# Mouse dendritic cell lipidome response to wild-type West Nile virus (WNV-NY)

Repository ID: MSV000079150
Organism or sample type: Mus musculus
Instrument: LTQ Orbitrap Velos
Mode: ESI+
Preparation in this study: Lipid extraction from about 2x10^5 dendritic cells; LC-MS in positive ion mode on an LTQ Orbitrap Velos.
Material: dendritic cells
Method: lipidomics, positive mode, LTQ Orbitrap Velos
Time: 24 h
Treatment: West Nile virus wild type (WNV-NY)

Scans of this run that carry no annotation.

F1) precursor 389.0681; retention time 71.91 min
95.086;100.0,109.101;63.8,123.119;46.7

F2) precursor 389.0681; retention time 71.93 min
125.102;5.0,135.132;5.9,193.216;4.2,195.101;6.8,221.122;13.7,236.145;4.3,263.318;5.4,291.264;4.7,315.355;4.9,329.310;11.0,332.181;7.1,333.360;8.3,343.306;7.7,354.293;9.5,355.172;5.7,370.294;18.5,371.114;100.0,372.316;48.3,373.362;10.0

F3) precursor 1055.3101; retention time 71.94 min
149.046;80.6,167.057;38.5,221.086;81.8,222.085;20.1,225.045;84.5,226.045;21.7,239.096;59.4,240.097;15.5,281.053;40.3,282.055;13.8,285.011;37.7,299.064;87.7,300.064;41.6,336.323;8.4,341.020;28.0,344.979;18.2,355.073;100.0,356.073;41.7,359.031;61.3,360.030;46.2,415.039;34.6,416.036;20.9,419.003;9.7,429.089;9.0,430.093;11.7,827.003;7.3,982.062;7.2,988.921;8.5

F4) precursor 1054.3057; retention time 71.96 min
104.050;4.2,149.046;65.9,167.056;25.2,221.086;67.6,225.044;60.7,239.097;56.0,281.054;40.4,285.012;28.3,299.064;87.5,326.966;5.9,336.691;4.5,341.022;28.9,344.979;18.5,355.073;100.0,359.031;84.0,400.991;14.1,415.041;40.4,418.999;12.2,429.093;17.0,475.000;8.0,525.286;4.2,591.554;4.4,662.289;4.4

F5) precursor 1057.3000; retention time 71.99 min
267.007;22.3,268.109;9.7,269.007;7.9,281.028;56.5,282.022;42.3,283.088;24.6,341.149;21.6,342.065;18.3,343.038;22.3,344.143;8.4,355.105;100.0,356.059;80.6,357.123;56.3,358.119;38.4,415.077;8.5,417.155;7.9,429.115;42.3,430.116;47.1,431.146;41.0,432.102;23.8,503.175;30.7,504.237;41.5,505.233;39.7,506.202;24.6,805.754;7.7,1024.139;9.4,1038.895;16.0,1039.951;10.8

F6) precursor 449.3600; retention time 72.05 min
141.060;85.4,142.119;52.3,143.187;14.1,149.032;7.6,150.038;7.1,289.208;30.4,290.189;100.0,291.168;89.4,293.323;4.3,308.259;32.9,309.283;28.4,329.311;4.8,351.277;4.4,389.304;8.3,393.230;9.7,430.722;11.5,431.476;53.1,432.361;17.1,433.314;5.5

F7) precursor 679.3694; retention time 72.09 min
177.176;12.9,185.195;21.2,191.199;20.7,233.199;24.0,287.276;8.4,310.360;9.3,336.656;8.1,339.327;7.5,405.483;16.8,423.472;53.8,451.762;10.9,452.528;7.9,473.490;24.6,536.601;11.0,566.194;8.1,572.530;12.4,581.296;10.2,589.687;8.7,605.651;15.0,607.670;21.0,619.588;11.2,621.570;8.6,623.516;13.4,624.620;17.8,625.535;7.8,660.709;18.3,661.723;93.4,662.523;100.0

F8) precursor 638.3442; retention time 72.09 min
393.089;8.9,394.093;7.6,525.183;9.5,526.187;27.8,581.247;12.2,582.250;100.0

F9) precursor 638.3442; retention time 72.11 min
581.272;19.7,582.248;100.0,583.195;5.7,620.842;7.9,621.460;17.6

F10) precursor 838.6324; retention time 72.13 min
184.075;6.3,299.027;4.8,521.264;20.3,549.296;6.3,761.511;40.1,773.547;100.0

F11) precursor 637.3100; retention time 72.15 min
337.026;11.1,393.089;21.6,469.121;4.4,525.184;39.9,581.247;100.0,637.308;11.2

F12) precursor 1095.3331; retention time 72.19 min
351.947;7.9,579.152;7.6,610.561;16.4,627.685;9.9,694.649;6.7,760.044;6.4,798.984;6.8,817.896;6.6,820.714;6.6,880.990;7.5,946.954;9.5,977.033;6.8,980.363;6.8,982.163;20.0,991.163;8.3,1006.235;12.2,1007.341;10.8,1008.126;8.5,1009.152;12.4,1017.698;6.3,1022.169;10.4,1035.083;19.1,1041.287;12.1,1050.214;8.3,1060.139;10.9,1078.169;100.0,1079.124;60.3,1079.823;9.3

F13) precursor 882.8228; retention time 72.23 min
357.308;13.8,423.512;19.1,437.509;26.5,441.428;52.8,451.552;58.2,465.663;14.6,469.483;50.3,479.566;100.0,493.586;17.1,497.546;33.9,581.662;22.2,609.636;15.2,623.787;14.8,665.651;13.7,679.682;18.0,693.792;35.4,697.250;33.3,707.711;30.7,721.670;21.8,735.819;32.0,749.767;44.1,763.773;35.2,777.819;45.7,805.872;39.3,820.000;16.8,847.855;17.8,864.867;94.2,865.832;63.3

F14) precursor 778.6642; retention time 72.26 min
507.493;24.3,521.497;8.5,535.532;8.2,731.627;4.5,743.618;100.0,760.690;12.8,761.667;24.5

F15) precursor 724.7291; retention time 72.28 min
255.279;5.8,297.357;6.2,311.310;18.5,325.405;7.8,353.360;4.1,364.331;7.3,367.423;4.9,423.513;9.5,440.496;5.2,451.555;22.5,465.472;9.1,479.541;28.5,493.512;5.0,521.566;8.0,535.684;5.2,679.469;4.7,706.743;100.0,707.721;26.3

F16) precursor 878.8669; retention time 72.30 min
283.294;18.1,367.321;11.7,381.399;21.3,395.476;23.2,409.345;57.5,423.469;60.2,437.423;73.7,451.450;92.6,452.437;10.4,465.516;96.0,479.489;84.0,493.426;79.2,507.621;55.9,521.588;47.0,535.549;25.9,549.563;26.4,563.670;8.8,577.583;81.0,578.713;15.6,579.612;100.0,604.759;13.9,605.627;98.5,607.682;23.0,709.342;9.6,822.868;10.2,843.995;10.2,860.978;27.4,861.846;71.5

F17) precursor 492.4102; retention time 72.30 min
95.086;100.0,104.868;51.3,116.969;70.1,169.175;59.0,228.235;93.4,277.295;58.8,374.084;54.3,391.159;47.6,483.014;51.2

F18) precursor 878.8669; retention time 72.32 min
367.293;10.2,381.405;16.1,395.395;22.6,409.430;13.4,423.385;75.1,437.364;56.9,451.384;83.0,465.494;76.7,479.486;76.8,492.880;7.9,493.543;70.7,507.547;55.6,521.611;41.5,535.564;24.6,549.578;14.7,551.675;13.7,563.604;8.0,577.522;71.2,578.530;16.8,579.597;100.0,605.504;59.5,607.762;11.9,626.485;10.5,633.747;7.2,819.839;7.6,843.395;11.6,860.991;28.5,861.772;85.1

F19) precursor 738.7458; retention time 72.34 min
269.225;5.5,297.289;7.4,325.368;4.6,454.866;4.3,479.577;9.2,507.602;6.9,535.643;13.1,563.728;5.9,702.746;5.2,703.883;5.8,720.825;100.0,721.783;22.7

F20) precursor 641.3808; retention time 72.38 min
96.063;53.7,109.103;74.4,152.154;65.3,171.014;70.6,195.037;100.0,252.751;52.8,346.844;69.3,381.840;56.6,435.810;70.1,451.417;61.9,545.534;59.3,548.855;61.3,579.795;58.6,584.770;60.4,610.383;60.5

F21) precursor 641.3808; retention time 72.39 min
194.977;100.0,267.243;9.0,283.351;7.2,311.311;8.0,340.207;7.2,367.416;8.2,368.308;7.0,382.375;5.7,389.353;17.3,396.160;10.1,452.475;13.1,467.254;11.3,473.359;6.3,480.573;15.3,508.704;7.0,515.127;5.2,519.677;7.9,555.600;5.3,567.560;5.9,583.633;15.4,585.383;9.1,591.678;8.5,605.706;23.7,606.676;8.0,622.797;20.7,623.639;53.5,624.550;36.6,632.580;11.7

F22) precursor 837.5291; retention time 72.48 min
339.957;14.9,445.451;61.0,463.473;100.0,819.114;4.9,819.854;6.8,820.519;15.4

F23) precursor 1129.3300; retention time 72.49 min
149.046;87.0,167.057;33.2,168.056;7.4,221.086;79.8,222.085;14.2,225.044;92.5,226.043;21.8,239.097;66.7,240.098;12.9,281.053;50.6,282.055;16.7,285.012;59.1,286.013;13.8,299.063;94.2,300.064;28.4,326.967;7.6,341.021;45.8,342.019;14.6,344.979;20.8,355.072;100.0,356.073;47.9,359.030;91.0,360.031;39.3,400.991;19.3,415.039;29.0,416.044;15.4,429.093;18.2,430.093;10.1

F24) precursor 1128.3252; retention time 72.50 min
149.046;67.4,167.057;27.8,221.086;60.7,225.044;67.9,239.097;50.1,281.053;38.5,285.012;40.4,299.064;81.7,341.020;30.2,344.979;17.4,355.072;100.0,359.031;83.6,400.988;13.4,415.041;26.3,418.997;13.0,429.089;15.9,475.007;6.0

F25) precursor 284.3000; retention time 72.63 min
158.010;11.7,248.264;15.6,249.255;43.7,256.314;8.9,266.208;27.1,267.267;100.0

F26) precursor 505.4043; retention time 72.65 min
137.110;6.1,191.233;6.7,227.206;6.2,234.178;4.1,235.192;4.4,253.138;5.2,264.171;4.4,281.271;10.0,283.087;8.3,415.436;16.1,433.473;14.2,447.311;9.0,459.447;11.6,469.670;6.3,477.231;7.3,478.357;5.8,487.449;90.5,488.341;100.0,489.106;4.5

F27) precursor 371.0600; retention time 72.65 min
116.969;26.6,195.038;100.0,268.952;8.9,310.999;6.4,329.010;4.1

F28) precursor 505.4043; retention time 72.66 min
151.186;4.7,225.225;5.6,227.245;7.1,249.277;7.9,253.188;14.5,265.153;5.1,281.081;5.6,283.174;4.8,407.494;4.5,445.290;15.3,447.370;7.7,478.351;9.9,487.466;100.0,488.419;97.1,489.222;7.4,497.289;8.1

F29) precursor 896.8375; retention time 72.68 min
299.236;5.0,371.289;8.5,427.379;13.6,455.379;10.7,479.498;12.9,531.682;5.2,535.584;6.4,543.544;7.0,551.849;16.9,559.452;7.3,575.615;7.7,577.767;7.8,596.518;7.0,599.500;34.3,635.827;6.5,685.664;5.1,721.714;6.8,749.823;12.6,764.084;8.1,777.874;7.9,808.992;10.2,819.807;6.0,823.153;6.4,839.855;5.6,861.786;9.6,873.805;10.0,878.813;37.3,879.854;100.0

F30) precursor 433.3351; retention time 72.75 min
127.020;63.9,141.023;100.0,149.003;28.4,210.911;5.9,245.026;6.0,275.116;96.7,289.116;90.3,293.253;39.7,307.222;29.9,318.979;4.2,320.996;36.0,321.940;5.0,322.880;38.9,361.426;5.5,373.245;8.3,375.252;5.0,377.075;47.5,392.421;4.8,415.394;52.3,416.259;21.5
